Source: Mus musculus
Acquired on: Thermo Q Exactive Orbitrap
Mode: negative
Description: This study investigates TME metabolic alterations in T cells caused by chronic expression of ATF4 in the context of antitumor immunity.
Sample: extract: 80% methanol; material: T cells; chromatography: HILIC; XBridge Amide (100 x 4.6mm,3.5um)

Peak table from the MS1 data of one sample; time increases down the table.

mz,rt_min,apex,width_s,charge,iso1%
88.9363,11.50,2.7e5,23,-,-
452.9013,11.50,2.1e5,18,-,-
129.9312,11.50,2.0e5,23,-,-
89.0020,11.50,1.8e5,36,-,-
157.0143,11.50,1.6e5,17,-,-
392.8800,11.50,1.4e5,18,-,-
130.0473,11.50,1.3e5,73,-,-
247.9841,11.50,1.1e5,10,-,-
760.0847,11.50,1.1e5,20,1,26
139.9756,11.50,1.1e5,18,-,-
230.9233,11.50,9.8e4,18,-,-
89.0344,11.50,9.2e4,12,-,-
212.9572,11.50,9.0e4,22,-,-
648.8560,11.50,8.2e4,15,-,-
229.0482,11.50,7.8e4,20,-,-
172.0016,11.50,7.1e4,22,-,-
330.8980,11.50,7.1e4,15,-,-
115.9401,11.50,6.8e4,35,-,-
356.9224,11.50,3.8e4,12,-,-
744.8561,11.50,3.3e4,8,-,-
784.7922,11.50,3.2e4,10,-,-
738.9408,11.50,3.1e4,17,-,-
858.0616,11.50,3.0e4,10,-,-
142.0412,11.50,2.7e4,13,-,-
164.9539,11.50,2.5e4,15,-,-
158.9701,11.52,2.3e5,22,-,-
284.9783,11.52,1.5e5,18,-,-
137.9963,11.52,1.4e5,24,-,-
328.9005,11.52,1.2e5,18,-,-
89.1138,11.52,1.1e5,18,-,-
186.0174,11.52,1.0e5,18,-,-
172.9856,11.52,7.0e4,25,-,-
149.0648,11.52,6.8e4,103,-,-
588.8349,11.52,6.1e4,15,-,-
454.8993,11.52,5.4e4,17,-,-
508.8864,11.52,5.3e4,13,-,-
428.8752,11.52,4.6e4,15,-,-
480.9321,11.52,3.3e4,13,-,-
288.8875,11.52,3.2e4,13,-,-
116.1063,11.52,3.1e4,17,-,-
408.9116,11.55,3.4e5,17,1,7
156.9822,11.55,3.2e5,20,-,-
214.0486,11.55,3.1e5,22,-,-
548.8980,11.55,3.1e5,13,1,12
157.0425,11.55,2.8e5,12,-,-
294.9031,11.55,2.1e5,22,-,-
354.9253,11.55,1.3e5,17,-,-
506.8880,11.55,1.3e5,17,-,-
312.9323,11.55,1.2e5,20,-,-
646.8782,11.55,9.5e4,13,-,-
426.8778,11.55,8.7e4,15,-,-
227.0326,11.55,8.5e4,23,-,-
226.0122,11.55,7.9e4,22,-,-
338.9293,11.55,7.6e4,13,-,-
240.9522,11.55,7.6e4,18,-,-
356.9408,11.55,6.8e4,10,-,-
552.8754,11.55,6.3e4,15,-,-
262.0485,11.55,6.1e4,17,-,-
174.0560,11.55,5.9e4,49,-,-
394.8785,11.55,5.2e4,17,-,-
650.8555,11.55,4.8e4,12,-,-
296.9011,11.55,4.7e4,17,-,-
103.0230,11.55,3.8e4,13,-,-
69.0094,11.55,3.6e4,61,-,-
216.0464,11.55,2.8e4,10,-,-
282.2519,11.55,2.5e4,47,-,-
156.9995,11.58,2.8e5,20,-,-
157.0451,11.58,2.0e5,17,-,-
143.9705,11.58,1.6e5,22,-,-
157.0014,11.58,1.4e5,20,-,-
156.9690,11.58,1.4e5,20,-,-
550.8772,11.58,1.3e5,17,-,-
89.0479,11.58,1.2e5,40,-,-
157.0060,11.58,1.0e5,12,-,-
114.9803,11.58,8.9e4,22,-,-
156.9783,11.58,8.9e4,17,-,-
382.9556,11.58,7.6e4,15,-,-
156.9730,11.58,7.1e4,18,-,-
290.9674,11.58,6.8e4,10,-,-
153.0306,11.58,5.2e4,41,-,-
326.0413,11.58,4.7e4,10,-,-
256.9472,11.58,4.5e4,20,-,-
136.9416,11.58,3.8e4,24,-,-
61.9882,11.58,2.7e4,18,-,-
171.0065,11.61,5.6e4,23,-,-
184.9855,11.61,5.2e4,25,-,-
190.1085,11.61,4.6e4,52,-,-
99.0085,11.61,4.1e4,13,-,-
220.0018,11.61,3.2e4,13,-,-
219.0064,11.61,2.1e4,8,-,-
222.0981,11.64,1.4e5,758,-,-
191.0561,11.64,8.5e4,255,-,-
194.9466,11.64,4.7e4,22,-,-
112.0234,11.64,3.4e4,12,-,-
158.0612,11.64,2.7e4,7,-,-
89.1126,11.67,3.9e5,15,-,-
434.9482,11.67,3.9e5,8,-,-
130.2428,11.67,3.0e5,15,-,-
156.7831,11.67,2.4e5,12,-,-
392.9377,11.67,1.5e5,8,-,-
